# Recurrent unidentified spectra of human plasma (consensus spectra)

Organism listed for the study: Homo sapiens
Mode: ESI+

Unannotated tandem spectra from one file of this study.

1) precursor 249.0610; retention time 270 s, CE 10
249.061, int 1000; 232.060, int 18; 231.077, int 12; 226.954, int 7; 226.038, int 12; 226.002, int 5; 221.092, int 14; 208.028, int 12; 202.069, int 5; 175.086, int 5

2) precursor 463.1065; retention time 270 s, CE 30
463.106, int 29; 446.079, int 64; 428.069, int 36; 418.082, int 59; 417.101, int 36; 402.090, int 90; 400.144, int 42; 400.074, int 66; 388.075, int 29; 384.079, int 30; 341.073, int 74; 334.048, int 62; 332.033, int 108; 329.074, int 48; 317.022, int 54; 315.006, int 66; 295.060, int 58; 278.030, int 77; 277.049, int 121; 277.027, int 1000; 259.016, int 115; 233.037, int 207; 231.021, int 92; 215.026, int 495; 188.015, int 209; 170.060, int 48; 132.080, int 86; 130.065, int 101

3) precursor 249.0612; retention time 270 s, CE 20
249.061, int 1000; 244.013, int 6; 239.044, int 6; 232.060, int 24; 231.077, int 12; 230.139, int 10; 226.954, int 7; 226.923, int 5; 226.039, int 26; 226.002, int 8; 221.092, int 10; 221.033, int 8; 208.028, int 22; 203.081, int 7; 202.127, int 8; 202.087, int 11; 202.069, int 8; 193.122, int 6; 185.071, int 7; 175.087, int 29; 159.047, int 14; 156.063, int 6; 132.044, int 16; 130.065, int 10; 118.995, int 6; 117.987, int 9; 86.096, int 6; 84.044, int 5

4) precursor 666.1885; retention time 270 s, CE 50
333.040, int 33; 277.026, int 184; 260.023, int 51; 259.016, int 30; 243.044, int 54; 233.036, int 113; 232.029, int 139; 231.021, int 92; 230.013, int 41; 218.997, int 27; 217.017, int 24; 216.034, int 58; 215.026, int 165; 214.018, int 828; 205.018, int 167; 201.966, int 32; 188.070, int 26; 188.015, int 239; 171.067, int 26; 170.059, int 30; 159.091, int 43; 146.059, int 27; 132.080, int 165; 131.072, int 21; 130.064, int 219; 118.059, int 34; 117.056, int 1000; 110.071, int 21

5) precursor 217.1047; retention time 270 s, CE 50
215.073, int 100; 215.049, int 61; 206.049, int 177; 204.033, int 115; 190.065, int 157; 189.070, int 202; 171.055, int 77; 145.076, int 104; 144.081, int 63; 143.073, int 75; 130.065, int 234; 126.091, int 109; 118.065, int 96; 117.057, int 71; 115.054, int 69; 105.070, int 68; 91.054, int 202; 84.960, int 107; 84.081, int 140; 84.044, int 79; 72.081, int 57; 71.049, int 67; 70.065, int 195; 67.054, int 57; 56.965, int 1000; 56.049, int 87; 55.934, int 83; 55.054, int 98

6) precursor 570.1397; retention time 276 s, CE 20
570.140, int 198; 394.107, int 121; 385.063, int 74; 384.060, int 1000; 367.052, int 42; 366.049, int 544; 348.039, int 56; 330.028, int 68; 324.038, int 157; 307.031, int 28; 306.028, int 490; 304.049, int 123; 296.044, int 24; 286.038, int 44; 278.033, int 172; 262.038, int 35; 250.038, int 67; 226.038, int 98; 208.028, int 150

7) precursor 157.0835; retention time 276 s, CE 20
157.083, int 1000; 133.975, int 25; 131.974, int 10; 130.065, int 216; 125.003, int 17; 116.049, int 6; 116.002, int 9; 115.964, int 44; 114.066, int 10; 113.964, int 6; 112.976, int 14; 112.112, int 17; 112.076, int 9; 110.096, int 6; 110.071, int 10; 110.060, int 9; 100.076, int 6; 97.991, int 20; 84.081, int 8; 84.044, int 5; 74.938, int 14; 72.937, int 7; 70.065, int 8; 56.965, int 72

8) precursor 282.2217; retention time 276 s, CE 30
282.222, int 1000; 236.878, int 11; 231.900, int 14; 211.136, int 34; 210.128, int 14; 208.883, int 5; 150.077, int 5; 134.096, int 51; 89.060, int 27; 84.959, int 8; 69.070, int 5; 57.070, int 10

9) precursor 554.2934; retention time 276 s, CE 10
554.293, int 1000; 237.135, int 16

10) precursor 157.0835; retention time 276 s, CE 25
146.060, int 28; 133.975, int 61; 130.065, int 1000; 129.057, int 27; 128.049, int 25; 125.003, int 44; 115.964, int 86; 114.066, int 31; 112.976, int 27; 112.112, int 28; 112.076, int 23; 110.096, int 22; 110.071, int 32; 110.060, int 28; 100.076, int 25; 97.991, int 21; 97.007, int 27; 92.948, int 21; 84.081, int 44; 74.938, int 81; 72.937, int 36; 70.065, int 31; 56.965, int 290; 53.939, int 24

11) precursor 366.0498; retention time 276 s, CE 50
278.034, int 26; 250.039, int 28; 244.049, int 20; 236.023, int 26; 227.042, int 36; 226.038, int 754; 209.031, int 43; 208.028, int 1000; 190.017, int 33; 181.002, int 33; 162.991, int 333; 158.996, int 21; 152.070, int 35; 146.996, int 168; 144.980, int 196; 134.996, int 71; 134.060, int 38; 128.986, int 135; 126.970, int 52; 116.985, int 106; 110.975, int 61; 110.060, int 28; 102.970, int 23; 98.975, int 99; 84.959, int 78; 56.964, int 166

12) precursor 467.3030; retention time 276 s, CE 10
467.302, int 1000; 466.970, int 10; 466.792, int 15; 466.297, int 6

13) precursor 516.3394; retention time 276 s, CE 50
516.339, int 33; 342.202, int 102; 324.192, int 48; 197.128, int 85; 196.145, int 86; 189.123, int 26; 175.144, int 23; 172.097, int 193; 171.113, int 46; 155.089, int 47; 154.086, int 1000; 153.102, int 39; 110.096, int 22; 102.091, int 417; 58.065, int 308

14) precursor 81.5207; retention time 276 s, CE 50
79.054, int 32; 67.042, int 155; 63.942, int 212; 60.958, int 27; 56.965, int 1000; 55.054, int 39; 54.034, int 105; 53.039, int 166

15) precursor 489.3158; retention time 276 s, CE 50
288.192, int 58; 270.181, int 68; 245.150, int 21; 215.139, int 166; 214.155, int 29; 198.132, int 36; 197.129, int 419; 196.145, int 86; 172.097, int 97; 171.113, int 57; 155.089, int 70; 154.086, int 1000; 153.102, int 31; 144.102, int 21; 135.113, int 23; 126.091, int 29; 118.086, int 62; 110.096, int 90; 110.060, int 21

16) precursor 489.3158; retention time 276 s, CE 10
489.316, int 1000; 488.310, int 8

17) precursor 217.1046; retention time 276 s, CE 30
217.105, int 1000; 215.073, int 25; 215.049, int 64; 206.049, int 34; 204.033, int 21; 200.128, int 20; 198.112, int 22; 191.000, int 20; 190.065, int 48; 189.070, int 40; 188.038, int 29; 173.071, int 47; 172.064, int 30; 171.092, int 24; 171.055, int 64; 170.080, int 27; 157.076, int 32; 147.055, int 30; 146.060, int 20; 145.076, int 63; 144.081, int 36; 143.073, int 30; 130.065, int 48; 126.091, int 17; 118.065, int 18; 117.057, int 18; 91.054, int 19; 56.965, int 38

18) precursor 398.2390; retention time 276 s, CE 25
398.239, int 483; 389.234, int 29; 380.260, int 22; 379.255, int 147; 352.216, int 24; 338.200, int 24; 337.197, int 186; 318.845, int 38; 312.694, int 30; 300.835, int 71; 289.196, int 26; 288.684, int 77; 288.192, int 264; 270.181, int 60; 264.164, int 23; 263.160, int 248; 247.137, int 73; 246.133, int 744; 245.150, int 27; 228.123, int 105; 215.139, int 29; 197.128, int 133; 173.100, int 75; 172.097, int 1000; 155.090, int 30; 154.086, int 413; 118.086, int 28; 110.096, int 55

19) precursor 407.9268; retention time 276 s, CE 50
288.192, int 51; 270.181, int 76; 245.150, int 22; 215.139, int 60; 198.132, int 36; 197.128, int 410; 196.144, int 65; 172.097, int 110; 171.113, int 54; 155.089, int 68; 154.086, int 1000; 153.102, int 44; 135.113, int 32; 126.091, int 43; 118.086, int 99; 110.096, int 107; 110.060, int 33; 82.065, int 30

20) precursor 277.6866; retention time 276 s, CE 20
269.173, int 381; 260.168, int 42; 257.197, int 55; 253.881, int 26; 236.023, int 25; 215.158, int 20; 214.155, int 1000; 206.143, int 379; 205.150, int 224; 197.128, int 28; 196.145, int 35; 184.121, int 116; 172.097, int 70; 171.113, int 179; 154.086, int 229; 153.102, int 37; 144.981, int 21

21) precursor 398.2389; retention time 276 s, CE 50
288.192, int 23; 270.181, int 67; 246.134, int 57; 228.123, int 24; 198.132, int 23; 197.128, int 269; 172.097, int 203; 155.089, int 73; 154.086, int 1000; 143.081, int 21; 135.113, int 26; 126.091, int 67; 118.086, int 90; 110.096, int 116; 110.060, int 62; 82.065, int 60

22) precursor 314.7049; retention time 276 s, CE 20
314.705, int 589; 306.692, int 28; 306.190, int 105; 305.700, int 160; 288.192, int 25; 269.173, int 107; 252.177, int 32; 251.173, int 1000; 243.162, int 186; 242.168, int 176; 221.139, int 25; 214.155, int 33; 197.128, int 32; 196.145, int 30; 184.121, int 32; 172.097, int 91; 171.113, int 83; 154.086, int 148

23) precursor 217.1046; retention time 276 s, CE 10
217.195, int 14; 217.156, int 8; 217.104, int 1000; 217.089, int 253; 217.065, int 156; 216.123, int 14; 216.081, int 129; 216.034, int 17

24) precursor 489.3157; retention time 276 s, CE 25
489.316, int 964; 480.812, int 36; 480.311, int 81; 477.311, int 26; 476.308, int 129; 458.790, int 58; 403.771, int 26; 395.759, int 27; 395.258, int 74; 386.248, int 83; 385.245, int 485; 382.250, int 25; 379.255, int 54; 373.736, int 28; 367.234, int 47; 336.718, int 29; 310.205, int 51; 307.206, int 41; 306.203, int 346; 288.192, int 75; 232.166, int 67; 216.143, int 86; 215.139, int 1000; 214.155, int 28; 197.128, int 149; 172.097, int 168; 171.113, int 62; 154.086, int 256

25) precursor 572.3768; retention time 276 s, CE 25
572.377, int 1000; 556.353, int 10; 555.349, int 65; 554.367, int 48; 445.313, int 11; 403.274, int 17; 402.271, int 163; 401.287, int 21; 386.247, int 28; 385.244, int 301; 384.260, int 17; 383.277, int 8; 367.234, int 23; 359.248, int 9; 358.245, int 93; 342.222, int 16; 342.201, int 11; 341.218, int 211; 275.207, int 8; 232.165, int 27; 231.181, int 19; 215.139, int 86; 214.155, int 18; 197.128, int 11; 188.139, int 11; 172.097, int 9; 171.113, int 119; 154.086, int 60

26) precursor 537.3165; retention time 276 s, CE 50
367.234, int 27; 232.166, int 26; 215.139, int 52; 214.155, int 44; 197.128, int 183; 196.144, int 162; 179.094, int 50; 172.097, int 91; 171.113, int 92; 155.089, int 48; 154.086, int 1000; 153.102, int 49; 136.076, int 25; 136.052, int 52; 126.091, int 28; 110.096, int 51

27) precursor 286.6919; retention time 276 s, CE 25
269.197, int 29; 269.173, int 45; 257.198, int 75; 240.171, int 24; 239.186, int 28; 215.139, int 27; 214.156, int 47; 208.028, int 31; 206.143, int 22; 201.055, int 28; 197.128, int 84; 196.144, int 97; 193.135, int 34; 188.128, int 24; 185.129, int 54; 184.120, int 1000; 172.097, int 271; 171.113, int 237; 164.984, int 21; 164.920, int 23; 155.090, int 32; 154.086, int 557; 153.102, int 63; 128.070, int 42; 121.091, int 21; 111.044, int 27; 100.076, int 24; 62.060, int 38

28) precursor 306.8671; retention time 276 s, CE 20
306.868, int 142; 300.863, int 74; 288.192, int 110; 278.034, int 101; 272.197, int 80; 263.160, int 129; 258.843, int 112; 252.840, int 78; 245.150, int 117; 230.144, int 424; 221.139, int 261; 215.139, int 178; 214.155, int 99; 210.151, int 109; 197.128, int 103; 196.145, int 61; 184.121, int 132; 173.100, int 80; 172.097, int 1000; 171.113, int 66; 164.921, int 77; 159.117, int 61; 155.090, int 56; 154.086, int 711; 145.133, int 173; 102.091, int 417; 95.084, int 66; 58.065, int 106

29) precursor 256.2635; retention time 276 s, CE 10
256.263, int 1000; 256.154, int 13; 256.132, int 6; 256.099, int 364; 255.232, int 17

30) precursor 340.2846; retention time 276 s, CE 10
340.357, int 22; 340.284, int 1000; 340.160, int 23; 339.289, int 50; 339.253, int 11

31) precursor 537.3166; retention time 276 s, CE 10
537.314, int 1000

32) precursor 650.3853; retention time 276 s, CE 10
650.385, int 1000

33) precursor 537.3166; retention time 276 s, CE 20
537.314, int 1000; 520.289, int 13; 386.247, int 11; 385.244, int 130; 384.258, int 20; 215.138, int 27; 172.096, int 15; 171.113, int 5; 154.086, int 34

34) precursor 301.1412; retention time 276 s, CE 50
273.102, int 260; 272.094, int 157; 260.094, int 186; 259.086, int 125; 257.107, int 407; 256.099, int 549; 255.091, int 183; 226.893, int 160; 206.011, int 126; 205.019, int 250; 192.033, int 194; 186.991, int 136; 176.938, int 186; 164.023, int 156; 143.073, int 122; 131.073, int 174; 130.065, int 680; 95.085, int 135; 86.096, int 454; 85.028, int 340; 84.960, int 397; 84.081, int 149; 81.070, int 182; 72.081, int 426; 70.065, int 286; 67.054, int 142; 56.965, int 1000; 55.054, int 174

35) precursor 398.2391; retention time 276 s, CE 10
398.239, int 1000; 172.097, int 6

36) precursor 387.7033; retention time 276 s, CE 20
371.228, int 76; 371.179, int 62; 370.676, int 202; 357.076, int 82; 331.234, int 204; 328.103, int 53; 315.130, int 92; 281.077, int 78; 277.027, int 79; 261.055, int 73; 242.186, int 118; 218.150, int 361; 201.087, int 59; 187.071, int 97; 186.087, int 654; 169.061, int 102; 159.077, int 148; 158.092, int 1000; 152.071, int 792; 141.066, int 233; 129.102, int 568; 113.071, int 55; 102.055, int 102; 90.055, int 224; 88.039, int 598; 87.055, int 456; 86.097, int 75; 84.081, int 58

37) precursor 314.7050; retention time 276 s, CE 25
314.705, int 252; 306.693, int 32; 306.191, int 110; 305.700, int 125; 305.218, int 48; 288.192, int 125; 287.208, int 40; 270.181, int 54; 269.173, int 236; 260.168, int 39; 252.177, int 29; 251.173, int 1000; 245.150, int 62; 243.162, int 712; 242.168, int 424; 221.139, int 111; 214.155, int 115; 198.132, int 27; 197.128, int 272; 196.145, int 176; 184.121, int 159; 172.097, int 241; 171.113, int 296; 170.081, int 32; 155.090, int 84; 154.086, int 921; 153.102, int 105; 118.086, int 91

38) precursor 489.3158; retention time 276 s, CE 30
489.316, int 145; 480.310, int 30; 476.308, int 128; 458.789, int 27; 395.759, int 28; 395.258, int 74; 386.248, int 76; 385.245, int 432; 379.255, int 115; 367.234, int 79; 310.205, int 64; 307.206, int 40; 306.203, int 327; 288.192, int 189; 270.181, int 41; 245.150, int 27; 232.166, int 95; 216.143, int 85; 215.139, int 1000; 214.155, int 57; 198.132, int 27; 197.128, int 312; 196.145, int 30; 172.097, int 245; 171.113, int 98; 155.089, int 41; 154.086, int 609; 118.086, int 28

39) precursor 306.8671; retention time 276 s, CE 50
208.028, int 24; 197.128, int 174; 196.145, int 125; 184.121, int 24; 179.095, int 23; 172.097, int 155; 171.113, int 35; 164.920, int 22; 155.089, int 91; 154.086, int 1000; 153.102, int 96; 145.133, int 59; 144.981, int 22; 136.076, int 24; 126.091, int 72; 118.086, int 82; 111.044, int 20; 110.096, int 77; 110.060, int 65; 102.091, int 212; 100.076, int 52; 99.068, int 38; 83.049, int 27; 82.065, int 83; 58.065, int 75; 55.054, int 33

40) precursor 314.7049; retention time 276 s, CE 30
305.218, int 25; 288.192, int 101; 287.208, int 25; 270.181, int 59; 269.173, int 54; 260.168, int 23; 251.173, int 110; 245.150, int 31; 243.162, int 297; 242.168, int 134; 221.139, int 56; 214.155, int 74; 198.132, int 34; 197.129, int 427; 196.145, int 166; 184.121, int 141; 172.116, int 20; 172.097, int 132; 171.113, int 185; 170.081, int 51; 155.089, int 91; 154.086, int 1000; 153.102, int 121; 135.113, int 36; 118.086, int 80; 110.096, int 46

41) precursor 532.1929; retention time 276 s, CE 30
504.095, int 28; 306.082, int 21; 249.061, int 250; 245.077, int 39; 217.082, int 131; 206.101, int 21; 205.097, int 308; 199.072, int 37; 195.088, int 21; 189.074, int 73; 188.071, int 1000; 181.061, int 53; 159.092, int 26; 146.060, int 35; 130.065, int 43; 129.102, int 28; 110.072, int 215; 102.055, int 70; 101.071, int 22; 88.039, int 34; 86.096, int 23; 84.045, int 48; 70.065, int 25

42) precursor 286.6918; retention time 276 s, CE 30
269.197, int 36; 257.197, int 50; 240.171, int 47; 239.187, int 35; 215.139, int 39; 214.157, int 130; 208.028, int 50; 201.055, int 62; 197.128, int 216; 196.145, int 218; 188.128, int 41; 185.129, int 40; 184.121, int 909; 172.097, int 222; 171.113, int 342; 170.123, int 29; 155.089, int 64; 154.086, int 1000; 153.102, int 110; 144.102, int 43; 128.070, int 47; 121.091, int 53; 118.086, int 27; 111.044, int 40; 100.076, int 58; 99.068, int 31; 82.065, int 27; 62.060, int 45

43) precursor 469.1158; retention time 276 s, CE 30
469.116, int 1000; 452.088, int 16; 451.130, int 33; 357.060, int 9; 350.084, int 15; 340.058, int 28; 339.050, int 91; 338.042, int 17; 303.065, int 11; 301.047, int 23; 284.040, int 6; 283.036, int 79; 279.065, int 10; 278.033, int 12; 266.017, int 9; 261.054, int 27; 249.061, int 24; 239.030, int 10; 226.038, int 9; 221.019, int 12; 188.070, int 26; 184.072, int 6; 174.052, int 28; 152.070, int 10; 136.075, int 9; 130.064, int 27; 110.070, int 8; 70.064, int 8

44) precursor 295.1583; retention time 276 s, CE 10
278.034, int 32; 277.967, int 103; 277.216, int 145; 276.954, int 103; 273.005, int 99; 272.155, int 34; 271.847, int 54; 255.165, int 79; 254.994, int 28; 254.161, int 793; 253.974, int 37; 249.909, int 28; 226.952, int 59; 223.108, int 115; 184.108, int 36; 178.230, int 43; 171.076, int 130; 170.110, int 49; 167.089, int 60; 166.086, int 945; 158.964, int 42; 132.081, int 29; 130.065, int 153; 121.084, int 62; 120.081, int 1000; 100.112, int 31; 90.977, int 33; 86.060, int 199

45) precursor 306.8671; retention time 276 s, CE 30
305.218, int 39; 288.192, int 85; 272.197, int 30; 270.181, int 62; 263.160, int 60; 245.150, int 77; 230.144, int 50; 227.139, int 27; 221.139, int 68; 215.139, int 191; 214.155, int 96; 198.132, int 28; 197.128, int 244; 196.144, int 162; 184.121, int 125; 173.100, int 57; 172.097, int 728; 171.113, int 72; 164.921, int 57; 155.090, int 78; 154.086, int 1000; 153.102, int 53; 145.133, int 178; 118.086, int 91; 110.096, int 27; 102.091, int 381; 95.083, int 55; 58.065, int 82

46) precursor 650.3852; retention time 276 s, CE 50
650.385, int 1000; 632.374, int 75; 590.363, int 10; 577.353, int 18; 576.348, int 169; 489.280, int 24; 418.241, int 22; 347.205, int 14; 333.189, int 19; 319.174, int 58; 292.163, int 22; 278.148, int 6; 197.128, int 47; 196.144, int 17; 193.095, int 28; 172.096, int 29; 164.920, int 34; 155.089, int 19; 154.086, int 168; 110.096, int 16

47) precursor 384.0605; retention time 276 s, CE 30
324.039, int 45; 306.029, int 180; 304.049, int 83; 296.044, int 130; 290.034, int 54; 286.039, int 46; 280.049, int 38; 280.012, int 55; 279.037, int 54; 278.034, int 796; 268.050, int 62; 268.012, int 56; 262.039, int 129; 250.039, int 357; 241.003, int 42; 236.023, int 52; 227.009, int 164; 226.039, int 762; 226.001, int 308; 225.004, int 106; 224.001, int 175; 209.031, int 40; 208.998, int 54; 208.028, int 1000; 162.991, int 46; 146.997, int 45; 136.062, int 76; 134.060, int 93

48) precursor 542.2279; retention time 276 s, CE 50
277.085, int 54; 276.101, int 154; 259.075, int 46; 249.061, int 77; 221.129, int 518; 214.091, int 55; 213.087, int 984; 212.103, int 488; 195.077, int 194; 185.080, int 77; 177.102, int 110; 176.107, int 195; 167.082, int 156; 166.053, int 229; 165.102, int 90; 158.097, int 118; 154.087, int 60; 132.081, int 58; 130.065, int 50; 130.050, int 131; 120.081, int 1000; 102.055, int 71; 101.071, int 666; 84.045, int 770; 83.061, int 156; 74.060, int 141; 74.024, int 93; 56.050, int 184

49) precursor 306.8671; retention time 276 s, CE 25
305.218, int 68; 288.192, int 117; 278.033, int 101; 272.197, int 54; 270.181, int 63; 264.181, int 48; 263.160, int 105; 245.149, int 127; 230.144, int 150; 221.139, int 189; 215.139, int 238; 214.155, int 145; 210.151, int 65; 197.128, int 240; 196.145, int 140; 184.120, int 152; 173.100, int 78; 172.097, int 951; 171.113, int 93; 164.920, int 87; 155.089, int 96; 154.086, int 1000; 153.102, int 53; 145.133, int 225; 118.086, int 100; 102.091, int 462; 95.083, int 82; 58.065, int 100

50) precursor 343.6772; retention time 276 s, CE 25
338.841, int 53; 326.660, int 119; 326.159, int 296; 326.020, int 54; 320.830, int 96; 317.153, int 57; 310.846, int 122; 297.846, int 51; 294.920, int 100; 292.836, int 75; 291.156, int 148; 286.164, int 1000; 282.030, int 48; 279.835, int 61; 278.836, int 45; 277.159, int 83; 276.909, int 138; 213.087, int 51; 189.123, int 50; 185.092, int 318; 168.066, int 77; 167.081, int 49; 125.071, int 46; 102.055, int 69; 88.039, int 289; 86.097, int 186; 76.039, int 84; 70.065, int 805

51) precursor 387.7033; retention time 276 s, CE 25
370.677, int 99; 331.234, int 199; 330.129, int 68; 315.130, int 55; 281.077, int 96; 261.055, int 54; 259.093, int 114; 242.186, int 180; 218.150, int 448; 201.087, int 70; 186.087, int 333; 173.092, int 55; 169.061, int 129; 159.077, int 106; 158.093, int 732; 152.071, int 514; 141.066, int 291; 129.102, int 1000; 127.050, int 51; 113.071, int 90; 102.055, int 110; 99.055, int 74; 90.055, int 192; 88.039, int 486; 87.055, int 393; 86.097, int 135; 84.081, int 136; 70.029, int 53
